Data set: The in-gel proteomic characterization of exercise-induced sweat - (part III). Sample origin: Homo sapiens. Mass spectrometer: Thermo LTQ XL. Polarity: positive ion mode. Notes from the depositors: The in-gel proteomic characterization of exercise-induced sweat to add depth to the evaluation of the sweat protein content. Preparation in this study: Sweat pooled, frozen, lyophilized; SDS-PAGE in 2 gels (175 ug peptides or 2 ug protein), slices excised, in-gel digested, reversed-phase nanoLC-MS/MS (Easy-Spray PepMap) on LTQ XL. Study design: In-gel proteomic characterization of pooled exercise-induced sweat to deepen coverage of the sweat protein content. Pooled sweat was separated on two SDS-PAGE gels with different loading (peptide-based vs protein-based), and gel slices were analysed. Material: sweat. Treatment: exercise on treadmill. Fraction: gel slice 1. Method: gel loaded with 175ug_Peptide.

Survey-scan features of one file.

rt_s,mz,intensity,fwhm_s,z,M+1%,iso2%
2348,411.261,5.9e4,28,-,-,-
2348,667.310,5.7e4,28,-,-,-
2348,1020.539,5.6e4,28,-,-,-
2348,364.151,5.5e4,28,-,-,-
2348,355.162,5.2e4,36,-,-,-
2348,539.215,5.2e4,36,-,-,-
2348,696.394,5.1e4,28,-,-,-
2348,973.520,4.9e4,36,2,87,-
2348,1061.003,4.9e4,28,-,-,-
2348,408.225,4.9e4,28,-,-,-
2348,405.214,4.8e4,28,-,-,-
2348,520.241,4.8e4,28,-,-,-
2348,1042.529,4.6e4,28,-,-,-
2348,907.454,4.2e4,53,-,-,-
2348,793.410,4.2e4,36,-,-,-
2348,958.489,3.9e4,28,-,-,-
2348,463.220,3.6e4,28,-,-,-
2348,1333.671,3.4e4,28,1,112,-
2348,582.289,3.4e4,36,-,-,-
2348,1075.586,3.2e4,45,-,-,-
2348,1050.012,3.2e4,28,2,174,-
2348,665.352,3.1e4,45,-,-,-
2348,484.205,3.0e4,53,-,-,-
2348,948.521,2.9e4,36,-,-,-
2348,823.468,2.8e4,36,-,-,-
2348,849.453,2.8e4,28,-,-,-
2348,598.357,2.8e4,36,-,-,-
2357,779.370,3.9e4,45,-,-,-
2357,1111.069,3.3e4,27,-,-,-
2357,1013.497,2.5e4,36,-,-,-
2366,1017.046,2.0e4,27,-,-,-
2375,362.103,3.6e5,26,1,15,-
2375,449.167,1.7e5,26,1,18,-
2375,378.130,1.6e5,54,1,18,-
2375,1041.492,1.1e5,26,1,54,15
2375,375.225,1.1e5,54,1,14,-
2375,1172.533,1.1e5,26,1,65,26
2375,522.293,9.8e4,45,1,24,-
2375,481.176,9.7e4,26,1,28,-
2375,520.205,9.3e4,54,-,-,-
2375,1342.639,8.3e4,26,1,76,-
2375,593.330,7.9e4,26,1,27,-
2375,664.368,7.4e4,26,1,29,-
2375,580.208,7.3e4,26,1,28,-
2375,509.171,7.1e4,26,-,-,-
2375,405.178,5.4e4,36,-,-,-
2375,651.245,5.2e4,26,-,-,-
2375,926.464,4.7e4,26,1,48,-
2375,811.437,4.3e4,26,-,-,-
2375,997.595,3.8e4,26,-,-,-
2375,552.213,2.6e4,26,-,-,-
2375,350.136,1.9e4,35,-,-,-
2384,367.235,2.2e4,53,-,-,-
2429,1163.597,2.1e6,37,1,59,19
2429,1559.799,6.1e5,37,1,78,37
2429,1431.555,4.7e5,37,1,72,31
2429,797.363,3.5e5,37,1,28,-
2429,1391.709,3.3e5,37,1,68,29
2429,698.294,3.1e5,37,1,30,-
2429,1284.519,2.9e5,37,1,53,19
2429,1045.566,2.5e5,37,1,43,9
2429,1276.682,2.3e5,46,1,52,27
2429,780.403,2.2e5,37,2,73,-
2429,385.130,2.0e5,37,1,10,-
2429,369.214,1.9e5,37,1,12,-
2429,1066.544,1.9e5,37,1,50,13
2429,926.406,1.9e5,37,1,40,10
2429,397.209,1.9e5,46,1,21,-
2429,498.213,1.8e5,37,1,24,-
2429,569.251,1.8e5,37,1,20,-
2429,1155.476,1.7e5,37,1,54,11
2429,932.481,1.6e5,46,1,42,-
2429,458.189,1.6e5,37,1,14,-
2429,1108.556,1.6e5,37,1,46,16
2429,795.390,1.5e5,46,1,35,-
2429,857.840,1.5e5,37,2,82,-
2429,1201.693,1.4e5,73,1,67,-
2429,994.513,1.4e5,37,1,43,10
2429,758.417,1.4e5,37,1,25,-
2429,1008.546,1.3e5,28,2,116,-
2429,1827.758,1.3e5,37,1,83,47
2429,465.283,1.3e5,37,1,20,-
2429,997.454,1.2e5,37,3,134,-
2429,1209.604,1.1e5,37,1,62,-
2429,1462.746,1.1e5,37,1,69,28
2429,363.188,1.1e5,55,1,17,-
2429,582.302,1.1e5,46,2,64,-
2429,914.382,9.9e4,28,2,74,-
2429,716.281,9.6e4,28,2,66,-
2429,555.278,9.4e4,37,1,29,-
2429,724.353,9.4e4,46,1,32,-
2429,979.512,9.2e4,37,1,37,-
2429,676.379,8.5e4,46,1,47,-
2429,462.256,8.5e4,37,-,-,-
2429,823.448,8.1e4,46,1,43,-
2429,845.449,7.9e4,46,1,35,-
2429,1040.449,7.8e4,28,1,43,-
2429,1187.677,7.8e4,37,-,-,-
2429,779.955,7.5e4,28,2,93,-
2429,437.288,6.7e4,55,-,-,-
